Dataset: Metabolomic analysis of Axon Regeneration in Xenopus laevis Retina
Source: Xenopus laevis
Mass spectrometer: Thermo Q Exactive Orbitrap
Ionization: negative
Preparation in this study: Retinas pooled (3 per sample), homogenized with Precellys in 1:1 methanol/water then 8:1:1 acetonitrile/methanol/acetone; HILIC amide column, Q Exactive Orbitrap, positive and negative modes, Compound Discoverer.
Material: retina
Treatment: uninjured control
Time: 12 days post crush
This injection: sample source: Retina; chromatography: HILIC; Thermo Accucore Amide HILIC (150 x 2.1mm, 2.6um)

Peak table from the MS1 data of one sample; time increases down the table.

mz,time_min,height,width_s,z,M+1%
306.9194,0.45,3.5e3,10,-,-
400.9092,0.45,3.4e3,5,-,-
236.7589,0.45,3.2e3,7,-,-
104.9526,0.45,3.0e3,8,-,-
182.8098,0.45,2.8e3,15,-,-
92.0058,0.47,3.1e4,5,-,-
93.0067,0.47,1.2e4,5,-,-
82.9706,0.48,4.2e4,32,-,-
139.0009,0.50,5.7e4,6,1,3
189.8574,0.50,5.1e4,7,-,-
305.9633,0.50,3.7e4,13,-,-
307.9607,0.50,3.5e4,16,1,12
186.1030,0.50,2.6e4,8,-,-
125.8991,0.50,1.7e4,16,-,-
134.8606,0.50,1.1e4,8,-,-
126.8799,0.50,1.0e4,10,-,-
125.8979,0.50,9.8e3,26,-,-
232.7636,0.50,9.6e3,12,-,-
172.0914,0.50,6.4e3,6,-,-
384.9357,0.50,6.3e3,12,-,-
170.9434,0.50,5.4e3,10,-,-
260.1405,0.50,5.1e3,26,-,-
134.8682,0.50,5.0e3,10,-,-
226.8014,0.50,4.8e3,8,-,-
249.0992,0.50,3.3e3,14,-,-
287.0780,0.50,3.1e3,13,-,-
159.8685,0.52,3.9e4,10,-,-
123.9009,0.52,3.8e4,16,-,-
200.1187,0.52,2.4e4,24,-,-
391.1890,0.52,2.0e4,29,-,-
345.1834,0.52,9.5e3,21,1,23
172.0832,0.52,8.3e3,8,-,-
328.1279,0.52,7.3e3,21,-,-
300.0966,0.52,6.9e3,22,-,-
139.8959,0.52,6.3e3,23,-,-
112.9864,0.52,6.2e3,20,-,-
127.8962,0.52,6.0e3,20,-,-
165.9021,0.52,5.5e3,20,-,-
135.0189,0.52,4.3e3,34,-,-
210.8836,0.52,4.2e3,27,-,-
156.8726,0.52,3.3e3,8,-,-
158.8699,0.54,1.1e4,19,-,-
178.8797,0.55,3.0e4,28,-,-
158.8458,0.55,2.0e4,3,-,-
105.9592,0.55,1.7e4,12,-,-
234.7613,0.55,7.0e3,13,-,-
215.1379,0.55,5.0e3,13,-,-
180.8128,0.55,4.5e3,14,-,-
189.8919,0.55,3.1e3,20,-,-
168.9885,0.57,2.4e4,9,-,-
68.9944,0.57,1.9e4,8,-,-
194.9880,0.57,1.8e4,25,-,-
139.0009,0.62,4.6e4,8,-,-
177.8647,0.62,2.3e4,8,-,-
186.1030,0.62,1.8e4,7,-,-
248.8023,0.62,1.1e4,23,-,-
594.3221,0.62,9.6e3,21,1,23
213.9820,0.62,7.4e3,10,-,-
316.7265,0.62,5.3e3,28,-,-
146.9073,0.62,5.2e3,23,-,-
160.8681,0.62,4.8e3,7,-,-
148.9055,0.62,3.4e3,8,-,-
237.7952,0.62,2.8e3,13,-,-
298.9430,0.64,3.3e4,5,1,4
355.2298,0.64,1.8e4,4,-,-
148.9515,0.64,1.1e4,3,-,-
87.0021,0.64,1.0e4,4,-,-
160.8668,0.64,5.7e3,20,-,-
231.8290,0.64,5.0e3,28,-,-
233.8272,0.64,4.4e3,15,-,-
354.2335,0.64,4.1e3,5,-,-
144.9908,0.66,2.0e4,5,-,-
181.8601,0.66,4.7e3,16,-,-
142.8956,0.69,1.8e4,4,-,-
189.8574,0.71,3.0e4,6,-,-
230.7659,0.71,8.6e3,3,-,-
308.9168,0.71,4.0e3,7,-,-
310.9144,0.71,2.8e3,9,-,-
187.0412,0.74,2.6e4,4,-,-
312.7312,0.76,1.8e4,6,1,14
310.7333,0.76,1.3e4,14,-,-
139.0009,0.78,5.8e4,8,-,-
158.8458,0.78,4.9e4,3,-,-
227.7935,0.78,4.0e4,27,-,-
164.0039,0.78,3.2e4,5,-,-
159.8685,0.78,3.2e4,6,-,-
244.8066,0.78,3.1e4,30,-,-
123.9009,0.78,2.9e4,5,-,-
246.8049,0.78,2.7e4,30,-,-
128.9585,0.78,2.7e4,6,-,-
190.9998,0.78,2.5e4,24,-,-
142.8956,0.78,2.4e4,6,-,-
186.0013,0.78,2.2e4,4,-,-
135.9699,0.78,2.1e4,4,-,-
178.8147,0.78,1.7e4,12,-,-
176.8165,0.78,1.3e4,6,-,-
206.0123,0.78,9.9e3,8,-,-
258.9158,0.78,8.6e3,4,-,-
173.0843,0.78,8.2e3,12,-,-
196.9464,0.78,7.4e3,7,-,-
248.8870,0.78,7.0e3,7,-,-
229.7907,0.78,6.9e3,15,-,-
267.7481,0.78,6.8e3,5,-,-
257.7679,0.78,6.1e3,7,-,-
118.0134,0.78,6.0e3,5,-,-
269.7462,0.78,5.8e3,4,-,-
87.0021,0.78,5.8e3,6,-,-
314.1125,0.78,5.1e3,3,-,-
118.9296,0.78,4.9e3,8,-,-
180.8116,0.78,4.7e3,10,-,-
306.9667,0.78,4.3e3,4,-,-
148.9516,0.78,4.2e3,6,-,-
222.8110,0.78,4.0e3,8,-,-
238.8580,0.78,4.0e3,8,-,-
216.8766,0.78,3.4e3,7,-,-
265.7501,0.78,3.3e3,8,-,-
238.9314,0.78,3.3e3,12,-,-
196.8107,0.80,2.3e4,5,-,-
257.8192,0.80,1.9e4,5,-,-
255.8220,0.80,1.7e4,5,-,-
218.8167,0.80,1.4e4,8,-,-
180.8779,0.80,1.3e4,45,-,-
220.8139,0.80,1.2e4,9,-,-
195.8053,0.80,6.2e3,21,-,-
222.8295,0.80,4.9e3,5,-,-
332.9221,0.80,4.4e3,7,-,-
224.8265,0.80,4.2e3,6,-,-
202.8019,0.80,3.7e3,9,-,-
199.7991,0.80,3.4e3,7,-,-
143.8641,0.80,3.2e3,7,-,-
209.8333,0.81,2.3e4,6,-,-
182.8960,0.81,1.8e4,7,-,-
191.8545,0.81,1.6e4,6,-,-
235.9259,0.81,1.3e4,6,-,-
255.7706,0.81,1.3e4,5,-,-
253.7726,0.81,1.2e4,5,-,-
136.9087,0.81,1.2e4,5,-,-
185.8650,0.81,9.3e3,5,-,-
188.9325,0.81,8.8e3,6,-,-
259.8163,0.81,6.8e3,5,-,-
169.8731,0.81,6.7e3,7,-,-
171.8703,0.81,5.6e3,7,-,-
236.7586,0.81,5.6e3,10,-,-
91.0045,0.81,5.1e3,5,-,-
146.9650,0.81,4.6e3,5,-,-
207.9181,0.81,4.5e3,12,-,-
162.8344,0.81,4.3e3,7,-,-
306.7725,0.81,4.2e3,6,-,-
185.8447,0.81,4.1e3,12,-,-
163.8460,0.81,3.6e3,5,-,-
206.7889,0.81,3.6e3,5,-,-
104.9526,0.81,3.1e3,10,-,-
180.9724,0.83,5.0e4,5,-,-
137.0081,0.83,4.3e4,4,-,-
146.9377,0.83,3.5e4,5,-,-
189.9309,0.83,3.5e4,5,-,-
248.9604,0.83,2.9e4,7,-,-
230.7660,0.83,2.8e4,7,-,-
232.7636,0.83,2.6e4,9,-,-
126.8799,0.83,2.5e4,6,-,-
234.7612,0.83,2.3e4,7,-,-
129.9747,0.83,2.1e4,7,-,-
128.8770,0.83,1.6e4,4,-,-
336.8590,0.83,1.5e4,6,-,-
316.9480,0.83,1.3e4,7,-,-
179.9020,0.83,1.2e4,7,-,-
326.8300,0.83,1.1e4,6,-,-
168.8747,0.83,8.9e3,5,-,-
132.8696,0.83,8.6e3,6,-,-
197.8892,0.83,8.4e3,5,-,-
264.9345,0.83,8.0e3,7,-,-
384.9356,0.83,7.3e3,7,-,-
183.8476,0.83,6.6e3,6,-,-
335.8621,0.83,6.4e3,7,-,-
159.8778,0.83,6.4e3,7,-,-
194.9237,0.83,5.7e3,6,-,-
225.8969,0.83,5.7e3,9,-,-
141.8671,0.83,5.6e3,9,-,-
316.8010,0.83,5.6e3,7,-,-
170.9434,0.83,5.5e3,7,-,-
181.8992,0.83,5.5e3,8,-,-
159.8443,0.83,5.4e3,6,-,-
178.9036,0.83,5.2e3,6,-,-
138.9058,0.83,4.5e3,10,-,-
197.9626,0.83,4.0e3,7,-,-
298.7405,0.83,3.6e3,6,-,-
452.9231,0.83,3.3e3,7,-,-
155.8732,0.88,4.1e4,6,-,-
164.0039,0.88,1.4e4,4,-,-
187.0412,0.90,2.6e4,9,-,-
187.8609,0.95,5.1e3,5,-,-
187.8604,1.02,5.5e4,4,-,-
187.0413,1.02,4.2e4,5,1,6
224.8031,1.02,4.0e4,21,-,-
126.8799,1.02,3.8e4,4,-,-
209.8333,1.02,3.7e4,4,-,-
265.1480,1.02,3.7e4,5,1,10
146.9377,1.02,3.5e4,5,-,-
189.9310,1.02,3.4e4,4,-,-
163.8386,1.02,3.3e4,7,-,-
138.8591,1.02,3.2e4,5,-,-
196.8107,1.02,3.0e4,15,-,-
325.1844,1.02,3.0e4,4,1,16
68.9944,1.02,3.0e4,4,-,-
189.8574,1.02,3.0e4,3,-,-
231.9315,1.02,2.5e4,4,-,-
139.0009,1.02,2.5e4,8,-,-
128.8770,1.02,2.5e4,4,-,-
157.8715,1.02,2.5e4,4,-,-
211.0178,1.02,2.2e4,14,1,12
182.8961,1.02,2.0e4,4,-,-
128.9585,1.02,2.0e4,3,-,-
226.8011,1.02,1.9e4,20,-,-
258.9160,1.02,1.9e4,4,-,-
248.9604,1.02,1.9e4,8,-,-
186.0014,1.02,1.9e4,4,-,-
174.8642,1.02,1.9e4,4,-,-
136.9088,1.02,1.8e4,4,-,-
311.1688,1.02,1.8e4,4,1,14
336.8590,1.02,1.7e4,6,-,-
179.9020,1.02,1.4e4,5,-,-
157.8702,1.02,1.4e4,4,-,-
235.9260,1.02,1.4e4,4,-,-
168.8747,1.02,1.3e4,4,-,-
208.9853,1.02,1.2e4,7,-,-
326.8301,1.02,1.2e4,5,-,-
129.9747,1.02,1.1e4,7,-,-
192.9283,1.02,1.1e4,5,-,-
126.9040,1.02,1.1e4,4,-,-
169.8732,1.02,1.0e4,4,-,-
335.8621,1.02,1.0e4,6,-,-
215.8681,1.02,1.0e4,4,-,-
186.0449,1.02,1.0e4,22,-,-
339.2000,1.02,9.9e3,4,-,-
171.8703,1.02,9.6e3,4,-,-
142.8957,1.02,9.5e3,4,-,-
188.9325,1.02,9.4e3,5,-,-
183.8477,1.02,9.4e3,4,-,-
203.8439,1.02,8.6e3,6,-,-
297.1531,1.02,8.4e3,4,-,-
316.9479,1.02,8.3e3,7,-,-
161.8490,1.02,8.0e3,5,-,-
488.0749,1.02,7.8e3,4,-,-
159.8443,1.02,7.7e3,4,-,-
490.0718,1.02,7.7e3,4,-,-
332.0909,1.02,7.5e3,8,-,-
342.1195,1.02,6.8e3,7,-,-
228.7984,1.02,6.7e3,15,-,-
163.8461,1.02,6.6e3,6,-,-
248.8870,1.02,6.5e3,4,-,-
156.9956,1.02,6.4e3,4,-,-
145.9408,1.02,6.3e3,9,-,-
181.8992,1.02,6.0e3,8,-,-
204.7910,1.02,5.9e3,7,-,-
316.8011,1.02,5.8e3,4,-,-
157.8622,1.02,5.5e3,9,-,-
325.8332,1.02,5.4e3,6,-,-
182.9962,1.02,5.4e3,7,-,-
196.9464,1.02,5.2e3,12,-,-
225.8970,1.02,5.1e3,6,-,-
217.8652,1.02,5.1e3,5,-,-
123.9010,1.02,4.9e3,4,-,-
178.9036,1.02,4.8e3,7,-,-
138.9059,1.02,4.7e3,8,-,-
215.0728,1.02,4.7e3,7,-,-
185.8447,1.02,4.6e3,7,-,-
245.9472,1.02,4.3e3,7,-,-
293.1795,1.02,4.3e3,5,-,-
190.9569,1.02,4.3e3,6,-,-
159.8592,1.02,4.2e3,6,-,-
211.8304,1.02,4.2e3,8,-,-
267.9530,1.02,4.1e3,5,-,-
257.9190,1.02,4.0e3,6,-,-
122.9746,1.02,3.8e3,4,-,-
199.8093,1.02,3.7e3,14,-,-
135.9119,1.02,3.6e3,12,-,-
130.8741,1.02,3.6e3,9,-,-
168.8354,1.02,3.5e3,4,-,-
309.1744,1.02,3.4e3,6,-,-
238.9315,1.02,3.3e3,10,-,-
339.2330,1.02,3.1e3,5,-,-
179.8410,1.02,3.0e3,9,-,-
119.9458,1.02,2.9e3,5,-,-
199.7991,1.06,2.8e3,14,-,-
198.8078,1.08,3.6e4,12,-,-
200.8049,1.08,1.9e4,28,-,-
197.8025,1.08,1.3e4,10,-,-
112.9823,1.08,5.8e3,4,-,-
287.7466,1.08,3.5e3,8,-,-
189.8573,1.13,1.7e4,6,-,-
82.9706,1.16,5.5e4,4,-,-
158.8458,1.16,5.4e4,7,-,-
180.9723,1.16,4.2e4,4,-,-
128.9585,1.16,2.8e4,4,-,-
93.0067,1.16,2.2e4,6,-,-
248.9604,1.16,2.2e4,5,-,-
190.9998,1.16,1.9e4,9,-,-
137.0081,1.16,1.8e4,4,-,-
82.9528,1.16,1.4e4,4,-,-
182.8960,1.16,1.1e4,6,-,-
235.9259,1.16,9.0e3,7,-,-
196.9464,1.16,8.6e3,4,-,-
316.9479,1.16,7.9e3,5,-,-
142.8956,1.16,7.8e3,6,-,-
183.8476,1.16,7.1e3,6,-,-
264.9345,1.16,6.6e3,6,-,-
336.8590,1.16,6.5e3,7,-,-
188.9325,1.16,6.4e3,7,-,-
112.9861,1.16,5.9e3,7,-,-
215.8681,1.16,5.7e3,6,-,-
170.9434,1.16,5.0e3,7,-,-
84.9499,1.16,4.3e3,6,-,-
108.9344,1.16,4.0e3,7,-,-
115.0025,1.16,3.8e3,7,-,-
170.8716,1.16,3.2e3,6,-,-
166.8323,1.18,3.2e4,6,-,-
139.0009,1.18,2.5e4,6,1,3
179.8408,1.18,2.8e3,7,-,-
157.8715,1.20,2.5e4,6,-,-
243.8991,1.20,2.4e4,4,-,-
255.8221,1.20,2.0e4,5,-,-
146.9376,1.20,1.9e4,6,-,-
257.8192,1.20,1.8e4,6,-,-
191.8544,1.20,1.6e4,6,-,-
185.8649,1.20,1.2e4,7,-,-
226.9781,1.20,1.1e4,15,-,-
159.8685,1.20,8.5e3,13,-,-
123.9009,1.20,5.3e3,5,-,-
161.8490,1.20,4.7e3,6,-,-
212.8841,1.27,1.2e4,8,-,-
178.8796,1.29,1.0e4,8,-,-
309.1014,1.29,3.8e3,5,-,-
196.8107,1.30,3.0e4,8,-,-
197.8891,1.30,1.1e4,5,-,-
197.8024,1.30,8.6e3,7,-,-
80.9735,1.32,5.8e4,4,-,-
155.8732,1.32,5.0e4,7,-,-
185.8650,1.32,4.4e4,6,-,-
198.8078,1.32,4.0e4,7,1,12
92.0057,1.32,3.5e4,4,-,-
186.8969,1.32,3.4e4,6,-,-
129.9747,1.32,2.5e4,4,-,-
190.9278,1.32,2.5e4,4,-,-
93.0066,1.32,1.5e4,4,-,-
128.9584,1.32,1.4e4,4,-,-
188.8939,1.32,1.1e4,7,-,-
213.9160,1.32,1.1e4,3,-,-
197.8122,1.32,9.3e3,14,-,-
195.8150,1.32,7.0e3,5,-,-
236.0045,1.32,4.6e3,8,-,-
189.8644,1.32,4.0e3,9,-,-
87.7162,1.32,3.3e3,6,-,-
239.9033,1.34,4.3e4,6,-,-
195.9053,1.34,1.1e4,5,-,-
186.0012,1.41,3.8e4,3,1,10
213.9161,1.41,3.5e4,3,-,-
223.8297,1.41,5.4e3,4,-,-
168.8862,1.43,4.1e4,7,-,-
157.8702,1.43,4.0e4,6,-,-
128.9585,1.43,3.9e4,9,-,-
242.8958,1.43,3.3e4,7,-,-
139.0009,1.43,2.6e4,15,-,-
178.8797,1.43,2.5e4,12,-,-
135.0036,1.43,2.1e4,3,-,-
215.8766,1.43,2.1e4,7,-,-
197.9627,1.43,2.0e4,6,-,-
161.8748,1.43,1.9e4,6,-,-
223.9116,1.43,1.8e4,6,-,-
199.8863,1.43,1.8e4,7,-,-
170.8832,1.43,1.5e4,6,-,-
325.1844,1.43,1.1e4,7,-,-
237.8861,1.43,9.3e3,8,-,-
226.9088,1.43,9.1e3,12,-,-
149.9116,1.43,9.0e3,4,-,-
103.9185,1.43,8.8e3,4,-,-
333.9383,1.43,7.2e3,13,-,-
236.0047,1.43,7.0e3,7,-,-
199.7993,1.43,6.2e3,19,-,-
161.8829,1.43,5.8e3,9,-,-
218.8750,1.43,5.5e3,10,-,-
253.7726,1.43,4.6e3,14,-,-
87.7105,1.43,4.0e3,6,-,-
286.8968,1.43,3.6e3,9,-,-
187.8729,1.43,3.1e3,13,-,-
258.8294,1.43,2.9e3,15,-,-
170.9434,1.44,4.9e3,15,-,-
89.0231,1.44,4.2e3,12,-,-
124.9829,1.46,3.7e4,5,-,-
200.8049,1.46,2.9e4,6,-,-
82.9706,1.46,2.3e4,7,-,-
209.9486,1.46,1.2e4,6,-,-
175.9805,1.46,1.2e4,5,-,-
110.9745,1.46,7.2e3,6,-,-
105.9592,1.46,7.2e3,20,-,-
115.0025,1.46,4.0e3,9,-,-
163.8812,1.46,3.4e3,8,-,-
257.7680,1.46,3.1e3,10,-,-
183.0365,1.46,2.9e3,13,-,-
197.8892,1.48,4.9e4,7,-,-
276.8678,1.48,4.6e4,7,-,-
